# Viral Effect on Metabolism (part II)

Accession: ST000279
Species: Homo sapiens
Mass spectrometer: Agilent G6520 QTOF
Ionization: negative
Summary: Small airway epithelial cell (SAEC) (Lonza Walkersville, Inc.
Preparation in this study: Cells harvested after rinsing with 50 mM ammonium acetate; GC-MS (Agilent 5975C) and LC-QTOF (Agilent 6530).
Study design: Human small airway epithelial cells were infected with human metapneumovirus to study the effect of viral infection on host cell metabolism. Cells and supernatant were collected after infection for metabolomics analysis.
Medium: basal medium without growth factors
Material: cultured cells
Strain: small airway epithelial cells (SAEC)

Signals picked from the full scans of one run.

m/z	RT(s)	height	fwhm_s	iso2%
344.031	884	1.1e4	13	-
272.088	884	1.0e4	13	-
306.076	885	2.4e5	13	6
328.058	885	4.1e4	13	7
350.040	885	9.5e3	14	12
635.141	885	4.2e3	10	16
366.014	886	5.5e3	15	-
285.046	894	3.9e3	137	-
247.051	895	5.0e3	44	-
345.079	900	2.8e4	10	15
367.061	900	1.2e4	10	-
172.036	901	2.7e4	10	-
173.033	901	3.9e3	10	-
338.084	910	9.9e3	10	14
232.924	914	3.6e3	112	-
329.030	919	1.1e4	11	-
351.011	919	3.7e3	11	-
188.056	924	5.2e3	10	-
161.045	929	8.5e3	9	-
238.978	929	4.0e3	16	-
353.048	930	8.5e3	14	10
147.030	932	8.3e3	10	-
133.014	936	6.6e4	10	2
115.004	936	1.6e4	10	-
112.041	939	1.3e4	10	-
188.979	939	5.4e3	17	-
190.017	939	4.3e3	11	-
606.073	946	3.4e4	11	6
628.055	946	8.5e3	11	-
982.994	947	3.0e4	4	-
1033.987	947	1.1e4	4	-
1040.038	947	7.9e3	4	-
1176.235	947	7.0e3	4	-
955.972	947	7.0e3	4	-
996.011	947	6.6e3	4	-
265.042	951	3.3e4	12	-
587.028	952	8.8e3	11	-
565.046	953	3.7e4	11	6
259.022	954	1.6e4	12	-
447.062	960	4.4e3	10	-
